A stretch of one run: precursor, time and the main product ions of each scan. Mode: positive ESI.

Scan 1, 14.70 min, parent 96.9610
#Ion m/z	rel_int
76.5490	1000
85.0929	213
70.5175	82
78.0545	54

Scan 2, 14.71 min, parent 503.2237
#Ion m/z	rel_int
447.1617	1000
235.0786	509
448.1621	392
77.0169	301
399.2201	222
449.1553	201
108.9884	154
488.0979	99
368.8025	78
128.0605	76
147.0742	73
200.9419	68
232.1791	68
271.1722	67
397.0896	61
254.8972	61
455.8038	59
357.1425	59
107.9791	58
355.8287	57
440.7623	56
321.1072	50
447.8730	46
333.1657	45
349.1752	45
449.3582	40
200.9556	39
392.9693	39

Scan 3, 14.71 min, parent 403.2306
#Ion m/z	rel_int
371.2033	1000
403.2349	801
257.0633	155
133.0844	143
372.2061	133
245.0786	114
343.1462	113
248.1645	109
361.1603	98
203.0694	89
80.0230	77
264.9069	75
251.1254	75
299.7986	54
80.0563	49
173.0736	48
223.8407	43
290.9383	39
249.9128	36
387.4167	26
245.1075	24
387.2592	20

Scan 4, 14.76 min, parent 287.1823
#Ion m/z	rel_int
287.1830	1000
96.9675	261
215.0880	220
85.9978	155
84.9576	137
90.9777	133
76.9287	129
197.0370	121
226.2178	117
249.0454	108
161.1257	84
213.1023	66
244.1359	53
279.1968	35
96.9962	34
157.9825	33
269.1734	26
159.0515	19
249.0782	19
86.0207	18
213.1299	17
158.0003	10
91.0047	8
215.1713	7

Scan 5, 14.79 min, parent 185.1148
#Ion m/z	rel_int
74.0959	1000
95.0831	413
96.9594	396
145.9651	339
96.9370	324
98.9389	322
130.1600	269
71.0835	268
102.9478	234
99.9693	229
128.1412	49
94.0689	40
95.1076	38
103.0653	36
95.0089	33
99.9966	28
96.9927	26
95.1264	24

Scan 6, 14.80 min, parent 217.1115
#Ion m/z	rel_int
80.9468	1000
85.0646	878
200.9158	596
134.0770	510
114.9694	464
111.0429	130
85.0950	69
78.9979	53
200.9762	46
80.9864	28

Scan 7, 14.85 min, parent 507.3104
#Ion m/z	rel_int
507.3126	1000
80.9468	173
441.8154	100
329.1673	83
231.0962	81
307.8405	77
206.0901	59
416.7575	54
428.2395	52
414.0111	52
433.2135	43
375.1731	42
425.0550	39
493.2540	38
414.1936	36
335.8510	34
407.2349	32
409.1758	32
445.7946	27
444.7593	24
208.1060	20
377.0559	18
321.7026	13
372.1422	11
336.7892	10

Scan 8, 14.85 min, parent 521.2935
#Ion m/z	rel_int
521.2927	1000
430.6633	209
89.0586	203
440.2341	173
449.2685	173
298.9215	122
367.1467	109
487.2818	107
445.2294	107
389.8409	91
463.8686	89
457.7962	89
308.8683	78
418.2283	76
385.8311	74
418.8312	65
238.9682	55
315.8995	51
329.0746	49
506.1747	46
195.1015	44
87.0413	42
424.9525	35
223.2425	34
470.7725	28
482.0104	26
223.0918	22
454.6898	20

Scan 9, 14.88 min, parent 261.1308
#Ion m/z	rel_int
261.1300	1000
219.1719	319
150.9101	260
157.8877	220
206.1907	202
218.1226	186
177.0920	127
189.0696	71
96.9142	50
176.1474	47
84.9604	35
219.1364	34
157.9211	32
164.8644	25
219.2365	18
189.8115	17
206.2332	16
177.1322	13
150.9776	11
218.1732	10
157.9563	9
131.8828	7

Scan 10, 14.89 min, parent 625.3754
#Ion m/z	rel_int
625.3760	1000
226.9523	67
325.1570	65
204.8881	46
495.1155	45
89.0561	30
590.9888	29
177.1127	25
581.8369	25
526.3913	24
608.6915	23
590.7255	22
283.0997	21
598.3527	16
422.2172	15
420.8442	15
598.4847	12
491.1270	12
548.9573	12
356.8391	10
581.6783	9
442.2657	9

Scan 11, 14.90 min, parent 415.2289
#Ion m/z	rel_int
415.2303	1000
358.2799	147
184.9079	111
317.1530	82
64.0048	78
355.1481	68
400.6884	61
239.0335	60
350.1568	57
164.9270	56
384.1375	55
392.7019	53
198.9372	50
237.1059	37
80.9476	32
127.0727	32
393.7249	29
199.0920	28
82.9648	28
87.0439	24
245.1309	23
302.7039	23
399.2844	21
330.9030	19
247.0843	19
399.1385	17
254.1046	14
410.3098	13

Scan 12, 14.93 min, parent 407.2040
#Ion m/z	rel_int
407.2037	1000
215.0889	357
173.0798	89
216.0917	45
335.1790	44
151.1112	41
301.1277	30
168.0753	30
104.0698	25
351.2105	22
132.0818	22
291.1500	21
342.8979	21
377.2278	20
309.1681	19
216.8391	19
375.2142	18
355.1184	17
390.1994	17
391.2113	17
123.0409	16
376.1026	16
198.9953	15
366.2219	15
237.1020	15
199.1302	12
389.0208	12
340.8767	12

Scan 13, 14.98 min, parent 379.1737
#Ion m/z	rel_int
379.1732	1000
71.0833	132
293.1355	101
305.2536	92
150.0870	84
81.0682	64
176.9793	63
163.0699	58
239.0923	54
168.0431	48
250.1094	44
292.1965	41
333.1612	40
305.0943	38
137.0582	36
114.9447	36
226.9758	33
362.2052	25
133.0871	25
349.8304	24
251.0614	18
297.0181	18
252.1673	17
202.1047	16
218.0331	16
333.1979	13
349.1637	13
293.2116	13

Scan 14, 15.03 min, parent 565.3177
#Ion m/z	rel_int
565.3194	1000
430.9117	203
107.9659	147
175.0937	92
405.9761	91
421.1779	84
507.2897	74
511.1051	70
503.6992	64
507.2339	64
430.7875	58
474.9095	52
308.0316	51
563.2828	47
547.0598	45
493.2609	41
317.8341	36
344.9740	35
549.0472	34
429.2755	33
550.1727	30
384.7391	29
194.1160	26
503.7355	22
378.0785	22
465.7128	14
378.4574	13
277.7280	12

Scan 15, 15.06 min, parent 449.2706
#Ion m/z	rel_int
449.2702	1000
385.2313	68
90.0642	66
175.0723	59
315.8068	54
133.0873	43
293.1327	38
392.9980	36
355.7966	33
336.1967	33
349.1976	31
184.1697	30
190.1192	30
150.0650	30
323.1841	30
363.7998	29
231.0883	29
195.0367	26
395.1610	25
279.1189	24
417.2300	23
89.0586	22
433.2153	21
393.2242	20
433.2561	19
409.0997	19
249.1105	17
80.0215	17

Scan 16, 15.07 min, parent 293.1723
#Ion m/z	rel_int
293.1717	1000
90.9760	603
155.0648	452
275.1445	392
251.1252	315
141.0882	312
177.0884	281
219.1350	265
157.8982	253
277.0739	232
202.8712	192
231.0609	166
151.1116	150
259.1620	123
237.0419	113
235.0863	105
217.1815	90
235.1289	83
153.1832	65
193.9415	65
235.1559	51
91.0428	46
257.9498	45
159.0557	45
275.1981	33
252.2550	27
141.1404	23
249.8024	20

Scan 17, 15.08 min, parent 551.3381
#Ion m/z	rel_int
551.3385	1000
223.8833	135
139.1113	104
123.0390	94
458.7367	93
81.0676	81
349.2346	80
415.2434	70
477.2427	59
385.7620	56
448.0112	55
434.0616	55
256.9360	53
350.8972	52
296.1003	49
180.8987	44
494.2833	40
293.1797	38
369.8096	32
245.8215	28
322.8591	27
505.2124	23
343.0175	20
507.0670	19
418.8859	18
467.2289	16
381.0554	16
399.4145	15

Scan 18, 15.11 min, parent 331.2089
#Ion m/z	rel_int
331.2075	1000
247.0527	125
80.9451	121
64.9776	103
244.9251	102
227.0645	86
121.0998	84
76.9958	81
258.1803	77
250.7960	67
228.0407	53
247.1278	40
284.7232	22
121.1214	20
153.1745	19
142.8693	13
80.9772	8
121.1506	6
266.7587	5

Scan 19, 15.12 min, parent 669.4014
#Ion m/z	rel_int
669.4013	1000
80.9478	80
478.0571	57
443.2751	51
598.1522	48
398.8896	36
393.1499	35
489.1794	33
226.9505	29
327.9316	29
506.8474	27
605.6107	27
473.9471	26
410.4219	25
505.1446	24
382.1884	23
557.7302	23
653.8818	22
666.6784	18
353.2120	18
660.3818	16
416.8665	14
364.1508	13
488.1091	12
477.0503	12
466.4418	11
610.9001	11
502.0347	10

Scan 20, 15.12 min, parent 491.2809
#Ion m/z	rel_int
491.2810	1000
459.2551	293
82.0414	101
245.1148	66
82.9433	65
143.1034	58
287.8121	54
273.1473	54
151.0846	47
220.9322	47
459.3441	47
206.1125	44
460.2562	44
447.1209	43
363.1729	39
145.1570	36
434.2226	34
447.2746	34
343.1465	33
313.7778	30
476.5764	29
430.1887	25
322.1414	24
435.0426	24
80.9465	18
396.7368	18
335.1389	18
357.2033	18

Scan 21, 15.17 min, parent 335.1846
#Ion m/z	rel_int
335.1830	1000
237.1081	281
161.0555	256
303.1416	176
279.1928	160
145.0465	151
265.0851	149
248.0562	144
279.1585	144
305.1691	127
209.0686	123
80.9483	109
107.0835	87
278.8888	85
85.0633	85
305.1306	77
158.9328	67
235.2551	61
141.8944	57
305.9575	48
329.3122	42
140.9769	40
137.0906	40
261.1601	35

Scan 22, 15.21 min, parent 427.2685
#Ion m/z	rel_int
381.2821	1000
112.0839	739
380.2824	630
83.0487	579
113.0566	576
123.1156	575
226.1374	482
396.2440	433
387.0198	426
87.0460	387
123.9621	370
339.0663	355
310.1818	340
384.4081	318
209.8691	315
381.1448	304
287.1184	273
352.9692	272
151.0752	252
81.0742	249
140.1453	242
213.0386	239
223.0544	200
228.0089	188
259.1708	180
80.9461	134
325.8528	122
381.4472	100

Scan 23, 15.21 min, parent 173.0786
#Ion m/z	rel_int
96.9600	1000
100.9335	840
127.0078	314
88.0741	233
87.0014	219
72.9351	196
124.9920	159
97.9620	159
133.1003	109
146.0822	105
127.0299	74
92.9013	72
97.0017	49
93.0558	31
159.2005	29
101.1362	25
100.9766	24
88.1043	21
87.0347	20

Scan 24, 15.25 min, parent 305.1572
#Ion m/z	rel_int
305.1574	1000
86.0950	191
121.0995	182
145.0474	163
165.0844	109
205.0880	103
78.9780	77
274.2326	69
259.2466	59
123.0462	44
288.1871	43
185.2065	34
81.0698	34
135.1705	33
125.0919	31
160.1501	23
142.9610	21
144.1644	12
165.1550	12
145.0985	11
249.1104	10

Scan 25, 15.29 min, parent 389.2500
#Ion m/z	rel_int
389.2514	1000
214.9360	93
288.1817	51
331.0834	48
73.0291	44
231.2097	43
300.1706	37
198.9898	25
248.0547	25
130.9324	23
228.1195	22
327.0999	22
331.1701	19
68.0222	18
80.9460	16
279.1562	13
260.8213	12
291.1182	12
355.3625	10

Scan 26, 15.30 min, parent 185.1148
#Ion m/z	rel_int
98.9602	1000
84.9589	659
99.9702	492
85.0994	472
71.0845	453
96.9572	373
130.1574	236
100.9696	224
107.0736	223
100.9565	165
147.9064	142
172.1906	93
172.0854	92
99.0006	44
100.0139	36
128.1493	35
85.0075	24
107.0961	21
96.9962	20

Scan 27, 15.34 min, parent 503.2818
#Ion m/z	rel_int
503.2819	1000
440.8221	54
87.0422	49
391.1919	45
489.5955	44
194.0435	37
419.2178	34
232.0999	32
392.1815	31
405.2040	29
458.7711	29
447.2524	29
285.1440	21
304.9860	21
248.0373	19
444.2688	18
483.9292	18
400.7981	17
278.1981	14
387.2355	13
370.2549	12
372.1763	11
139.1841	10
321.2432	9
441.0491	9
448.2587	7

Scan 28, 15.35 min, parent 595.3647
#Ion m/z	rel_int
595.3641	1000
562.5093	55
375.9979	39
491.9966	34
533.8823	34
490.0191	32
509.9315	32
117.0564	32
478.7517	29
421.2496	28
122.9460	27
366.8139	27
401.0218	22
369.2660	18
477.2274	16
316.1301	16
408.8655	16
458.7722	16
551.7520	16
577.9528	15
381.1699	13
563.1581	12
369.6503	12
531.0908	11
504.9392	10
514.6635	8
509.9670	8
505.5255	7

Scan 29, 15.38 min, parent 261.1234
#Ion m/z	rel_int
214.2169	1000
259.1437	552
91.0532	500
102.9761	364
153.1004	349
107.0078	308
245.2602	179
115.0191	79
259.1875	64
214.2737	36
246.2735	36
174.0940	32
153.1339	29
103.0039	21

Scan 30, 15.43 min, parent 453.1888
#Ion m/z	rel_int
453.1854	1000
89.0572	115
123.0398	95
408.3013	53
417.2618	52
409.1599	49
331.0952	47
265.1346	46
80.9463	41
353.0897	34
196.9330	32
407.2292	31
386.2103	30
306.1720	29
375.1827	28
315.8824	27
437.1621	27
349.1944	24
234.9293	23
339.0775	18
256.8666	17
407.8531	17
409.4445	16
323.1589	15
225.2646	13
89.0850	12
225.8714	12
293.2279	12

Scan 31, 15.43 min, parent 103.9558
#Ion m/z	rel_int
60.0789	1000
63.3435	440
91.0531	312
62.9286	217
60.1202	43

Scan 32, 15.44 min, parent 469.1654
#Ion m/z	rel_int
89.0594	1000
193.1128	587
151.0728	582
209.1137	461
441.2299	413
425.9692	371
156.0949	366
295.1471	333
213.0442	331
408.2003	316
146.1223	284
310.7527	261
338.1559	248
320.8738	237
255.1194	223
183.0969	220
226.9965	214
141.1444	196
336.8523	182
410.1195	164
393.1141	159
437.1438	139
437.8159	131
305.9610	111
350.7541	111
397.2252	98
440.1555	88
405.7548	81

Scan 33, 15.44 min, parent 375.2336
#Ion m/z	rel_int
375.2363	1000
179.1047	75
317.1343	68
233.1899	66
199.1290	64
107.0457	54
329.1225	49
80.9472	41
353.1552	29
288.0743	26
255.9486	20
318.1676	17
121.0243	14
325.1501	14
271.1290	13
142.1592	12
335.1695	11
220.9717	9
85.0566	8

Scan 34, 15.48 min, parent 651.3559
#Ion m/z	rel_int
651.3555	1000
452.8293	29
433.8474	27
450.8984	21
533.6906	17
617.6431	17
454.1754	16
449.2173	14
511.1107	13
341.1744	13
484.8784	12
576.7089	10
605.9371	10
584.6881	9
186.8086	8
380.8976	8
470.8174	8
570.8127	7
435.7766	6
648.8008	6
364.9824	6
484.7557	6
633.7956	6
606.1723	5

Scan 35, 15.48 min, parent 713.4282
#Ion m/z	rel_int
713.4308	1000
226.9449	105
412.8519	71
90.9753	68
390.6805	55
133.0831	49
264.9856	38
626.1835	35
599.6800	35
327.9336	33
533.7782	30
111.0245	27
218.9181	26
242.9261	25
684.9147	25
611.6495	24
305.1907	24
441.8447	23
659.2734	22
647.9064	22
579.0796	17
679.0633	17
678.6251	15
618.8479	14
433.0176	13
698.7562	13
541.2936	13
468.8637	12

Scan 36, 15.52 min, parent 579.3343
#Ion m/z	rel_int
579.3343	1000
547.3057	58
390.2030	51
533.2793	35
392.2007	33
391.2032	30
561.3140	30
435.8327	23
407.0836	21
299.1300	19
214.0775	19
535.0236	14
536.3225	13
406.7420	13
404.0475	12
272.1373	11
548.3001	11
401.2198	11
183.0607	11
352.1583	10
460.7704	10
321.0120	9
421.2565	9
514.8219	8
477.2400	7
497.2574	7
549.3137	6
576.8798	6

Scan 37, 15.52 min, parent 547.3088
#Ion m/z	rel_int
547.3060	1000
527.9555	76
434.8074	47
533.6108	46
81.0323	43
253.1268	42
322.2299	32
498.9342	28
503.6986	27
393.8203	26
528.2943	24
446.2402	22
390.1521	18
419.1251	17
389.7260	16
463.9805	15
504.4465	15
385.2222	14
370.1263	14
475.2256	12
216.9204	10
433.2128	10
280.8852	8
107.9677	7
535.7451	7
462.9618	7
345.1152	6
545.1177	6

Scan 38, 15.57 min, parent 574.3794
#Ion m/z	rel_int
199.1326	1000
200.1384	542
89.0595	289
559.1581	213
508.3132	194
355.1414	163
511.0167	131
158.0238	124
365.1389	121
373.2529	110
398.4915	96
243.1568	95
418.2253	90
411.0105	87
223.1336	83
482.5579	78
331.2042	77
216.9185	73
231.1573	72
189.1090	71
356.7684	69
325.8846	64
294.9721	59
201.2457	55
320.9918	52
497.3044	43
517.2476	39
333.7764	36

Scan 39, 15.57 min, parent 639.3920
#Ion m/z	rel_int
639.3904	1000
456.8546	52
576.6858	45
220.9343	44
505.1759	40
604.9268	37
436.7629	34
345.7635	31
623.0636	30
331.8667	27
507.7505	26
584.1568	25
368.8773	22
504.2724	19
186.8514	17
547.9065	15
593.9946	14
429.6747	14
621.8964	13
595.1213	11
409.8184	8
623.1121	8
435.9189	7
162.0489	7
243.9781	6

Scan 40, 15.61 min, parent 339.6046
#Ion m/z	rel_int
195.9738	1000
252.0363	937
205.0321	145
253.0397	138
233.0640	101
177.0002	98
250.0219	77
77.0389	68
197.9697	62
84.9597	58
196.9773	52
234.0630	50
254.0336	42
180.9623	32
119.9418	31
196.0316	30
141.0010	23
132.9966	22
256.0298	22
199.9652	21

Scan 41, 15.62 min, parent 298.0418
#Ion m/z	rel_int
84.9595	1000
252.0371	225
298.0403	108
111.0439	41
250.0206	35
120.9951	34
106.0713	30
90.9766	26
233.9887	25
151.0135	23
265.9912	23
225.1138	23
159.9836	22
155.9863	20

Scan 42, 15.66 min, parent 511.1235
#Ion m/z	rel_int
298.0418	1000
84.9609	197
299.0452	146
252.0361	50
300.0378	41
141.9950	36
90.9749	33
301.0504	29
343.0722	28
97.0293	22
481.3945	22
207.0626	22
390.1444	22
301.0317	20

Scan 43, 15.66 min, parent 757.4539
#Ion m/z	rel_int
757.4550	1000
90.9750	82
290.0734	60
516.0384	53
554.7070	33
696.5621	27
499.1253	24
588.9404	23
714.8886	22
80.9469	21
106.9505	20
555.7940	19
659.4558	19
587.2526	18
684.5146	17
692.3515	17
630.3431	15
607.7838	15
690.2142	14
554.7770	14
562.8779	13
556.6957	13
472.3586	12
711.7092	10
512.6917	10
599.2866	9

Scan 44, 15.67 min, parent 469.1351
#Ion m/z	rel_int
451.1292	1000
452.1338	338
257.0352	225
258.0325	108
258.0510	107
90.9772	98
196.0816	95
302.0645	92
409.2339	86
175.0330	80
103.0416	63
161.1157	61
258.0824	60
140.0147	55
235.1325	55
264.9149	52
453.1306	51
135.0773	46
283.0940	44
163.0384	43
454.1274	42
243.9182	39
395.0578	39
237.0766	39
220.9311	36
175.0894	35
426.2571	34
133.0619	34

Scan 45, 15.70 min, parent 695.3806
#Ion m/z	rel_int
695.3801	1000
226.9546	50
523.9944	50
483.1309	39
297.8603	36
386.1394	34
211.0289	25
605.8531	24
364.8652	23
267.8679	22
690.8235	20
346.0468	18
583.0294	17
687.4539	15
661.9531	14
567.7579	14
611.3442	14
492.8732	14
483.0825	13
592.0870	13
458.9880	12
378.1194	11
559.2762	10
507.2746	10
615.3970	9
578.8461	8
686.6377	8
692.0822	7

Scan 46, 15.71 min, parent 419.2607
#Ion m/z	rel_int
419.2613	1000
90.9766	196
80.9473	103
199.0407	92
236.1971	76
194.0357	73
261.1079	71
277.0106	70
402.0173	63
84.9592	60
380.1544	54
306.8347	53
251.0525	48
96.9209	47
265.1318	47
166.9460	47
342.1201	42
341.2651	42
334.1322	39
62.9787	38
401.7687	38
86.0966	36
206.8878	35
136.0588	35
216.9203	33
376.1298	31
125.0946	28
137.0944	28

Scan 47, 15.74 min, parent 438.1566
#Ion m/z	rel_int
393.0780	1000
332.1171	375
394.0787	296
395.0757	240
225.0756	228
158.0272	165
337.0155	151
214.0893	145
333.1142	84
226.0738	82
396.0796	67
141.0011	57
77.0379	46
339.0148	42
338.0175	38
140.0153	38
304.0849	35
179.9958	34
197.0444	26
234.0424	24

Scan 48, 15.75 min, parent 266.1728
#Ion m/z	rel_int
266.1746	1000
93.0687	955
142.0746	944
143.0053	607
85.9972	603
131.9728	580
248.1425	473
132.9717	473
199.0136	351
77.0370	331
109.9789	159
97.0701	136
93.0956	126
70.0681	115
143.0981	108
132.0060	81
113.0685	80
159.9827	78
163.0006	69
235.0809	52
142.1259	48
143.0565	34
133.0112	30
160.0840	26
86.0380	26
84.9330	25

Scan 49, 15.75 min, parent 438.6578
#Ion m/z	rel_int
393.0781	1000
394.0794	495
395.0765	486
332.1165	408
225.0743	293
158.0267	278
214.0887	229
337.0150	179
226.0734	130
141.0010	121
333.1170	107
339.0127	103
338.0157	101
396.0788	94
179.9974	76
197.0447	74
180.9979	61
77.0382	47
215.0937	42
304.0883	38
160.0236	32
397.0669	30
170.0095	26
169.0089	25
159.0302	25
80.9451	24
393.1816	24
196.0790	22

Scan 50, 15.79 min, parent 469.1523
#Ion m/z	rel_int
451.1293	1000
452.1326	216
140.0155	179
257.0320	173
238.0473	152
453.1345	118
212.8977	107
253.0865	101
245.9132	88
423.0661	79
237.1113	70
247.1229	68
263.1602	68
256.0549	64
458.9891	62
158.0247	61
229.0012	60
321.8840	55
225.8771	52
168.9897	51
354.1458	49
347.0395	48
368.0604	48
296.1017	47
237.0741	47
196.9577	45
220.8785	42
334.8871	38

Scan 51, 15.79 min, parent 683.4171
#Ion m/z	rel_int
683.4160	1000
424.1272	105
443.0787	46
492.1163	45
625.0683	40
548.7715	32
226.9468	30
387.0094	22
313.9027	21
487.0954	20
378.8387	19
653.0687	17
639.8444	17
432.2096	16
516.9249	13
412.0956	12
678.1810	12
289.0096	11
570.0256	11
414.0876	11
415.7317	9
163.8388	9
327.9314	9
424.1873	8
278.8881	8
443.1215	8
422.6676	8
639.0728	8

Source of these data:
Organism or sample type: Homo sapiens
MS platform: 6540 Q-TOF LC/MS
Preparation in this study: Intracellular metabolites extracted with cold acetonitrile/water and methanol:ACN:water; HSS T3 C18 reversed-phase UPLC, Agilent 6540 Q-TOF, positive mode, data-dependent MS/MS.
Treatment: IL-12/IL-18 plus anti-CD3/CD28
Material: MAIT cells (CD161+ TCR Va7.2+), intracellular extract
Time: 16 h
Data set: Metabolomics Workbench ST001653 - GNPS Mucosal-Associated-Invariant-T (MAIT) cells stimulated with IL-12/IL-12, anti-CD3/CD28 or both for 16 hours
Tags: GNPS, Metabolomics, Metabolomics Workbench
